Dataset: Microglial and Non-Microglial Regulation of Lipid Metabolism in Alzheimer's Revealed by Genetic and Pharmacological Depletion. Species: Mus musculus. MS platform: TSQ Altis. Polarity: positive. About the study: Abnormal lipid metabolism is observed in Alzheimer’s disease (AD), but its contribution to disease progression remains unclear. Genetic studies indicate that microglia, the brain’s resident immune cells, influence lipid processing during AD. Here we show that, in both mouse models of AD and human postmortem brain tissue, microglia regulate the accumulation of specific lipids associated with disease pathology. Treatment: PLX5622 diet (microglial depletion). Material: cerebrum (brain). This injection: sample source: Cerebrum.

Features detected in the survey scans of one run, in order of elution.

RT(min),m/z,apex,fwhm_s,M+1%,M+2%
0.12,588.1,2.2e5,5,-,-
0.17,953.0,2.1e5,12,-,-
0.23,973.0,2.2e5,7,-,-
0.30,998.3,2.0e5,12,-,-
0.32,910.2,2.2e5,13,-,-
0.33,643.8,2.1e5,9,-,-
0.33,608.4,1.9e5,23,-,-
0.35,556.5,1.8e5,7,-,-
0.35,523.7,1.3e5,8,-,-
0.38,617.8,2.3e5,6,-,-
0.38,611.7,2.2e5,10,-,-
0.40,865.9,2.3e5,9,-,-
0.40,959.9,2.3e5,32,-,-
0.42,650.5,2.3e5,44,-,-
0.42,606.0,2.1e5,17,-,-
0.43,956.0,2.3e5,280,-,-
0.45,665.1,2.1e5,18,-,-
0.47,919.3,2.3e5,21,-,-
0.47,556.9,2.2e5,12,-,-
0.47,587.0,2.0e5,6,-,-
0.48,640.1,2.1e5,22,-,-
0.50,642.5,2.3e5,24,-,-
0.50,558.9,2.1e5,15,-,-
0.50,925.2,1.9e5,4,-,-
0.52,937.3,2.4e5,274,-,-
0.52,964.1,2.4e5,5,-,-
0.53,564.4,2.2e5,31,-,-
0.53,568.1,2.2e5,30,-,-
0.55,591.9,2.1e5,29,-,-
0.55,644.8,1.8e5,275,-,-
0.57,638.4,2.3e5,12,-,-
0.57,607.4,2.2e5,275,-,-
0.58,959.0,2.4e5,268,-,-
0.58,952.8,2.3e5,276,-,-
0.60,983.7,2.4e5,287,-,-
0.60,907.1,2.3e5,14,-,-
0.60,534.3,2.2e5,27,-,-
0.60,602.8,2.2e5,12,-,-
0.62,610.9,1.6e5,19,-,-
0.63,963.7,2.3e5,268,-,-
0.63,582.4,1.7e5,18,-,-
0.63,500.3,1.6e5,25,-,-
0.67,506.4,2.2e5,14,-,-
0.67,666.2,2.1e5,28,-,-
0.68,988.9,2.4e5,262,-,-
0.68,642.1,2.1e5,13,-,-
0.70,928.7,2.2e5,264,-,-
0.70,577.8,1.5e5,18,-,-
0.72,657.8,2.2e5,11,-,-
0.72,665.6,2.2e5,20,-,-
0.72,638.2,2.1e5,13,-,-
0.72,581.8,1.9e5,12,-,-
0.72,544.6,1.8e5,4,-,-
0.73,590.6,1.8e5,6,-,-
0.73,918.0,1.7e5,6,-,-
0.75,978.2,2.3e5,271,-,-
0.75,987.9,2.0e5,261,-,-
0.77,641.6,2.4e5,15,-,-
0.77,889.1,2.1e5,8,-,-
0.77,646.4,2.0e5,258,-,-
0.77,666.6,1.9e5,11,-,-
0.77,569.6,1.6e5,6,-,-
0.78,954.5,2.3e5,266,-,-
0.78,577.0,2.3e5,18,-,-
0.78,574.0,2.3e5,14,-,-
0.78,913.1,2.3e5,261,-,-
0.78,622.1,2.2e5,9,-,-
0.78,919.7,2.2e5,15,-,-
0.80,998.7,2.4e5,261,-,-
0.80,995.2,2.1e5,4,-,-
0.80,930.1,1.8e5,7,-,-
0.80,685.8,1.2e5,6,-,-
0.82,961.0,2.3e5,264,-,-
0.82,572.2,2.3e5,9,-,-
0.82,957.7,2.1e5,260,-,-
0.82,552.5,2.1e5,13,-,-
0.82,606.4,2.1e5,6,-,-
0.82,883.2,2.0e5,4,-,-
0.82,580.9,2.0e5,12,-,-
0.82,612.9,2.0e5,9,-,-
0.82,616.4,1.9e5,262,-,-
0.82,576.3,1.9e5,21,-,-
0.82,872.2,1.8e5,11,-,-
0.82,650.1,1.6e5,9,-,-
0.83,658.4,2.4e5,256,-,-
0.83,928.1,2.3e5,258,-,-
0.83,931.5,2.2e5,256,-,-
0.85,638.7,2.0e5,19,-,-
0.85,991.8,1.9e5,11,-,-
0.85,635.9,1.7e5,18,-,-
0.87,901.6,2.4e5,261,-,-
0.87,963.2,2.3e5,9,91,-
0.87,984.2,2.2e5,267,-,-
0.87,908.1,1.9e5,14,-,-
0.87,642.3,1.8e5,259,-,-
0.87,713.1,1.7e5,7,-,-
0.89,688.3,2.4e5,257,-,-
0.89,640.4,2.3e5,260,-,-
0.89,949.6,2.3e5,255,-,-
0.89,868.1,2.2e5,264,-,-
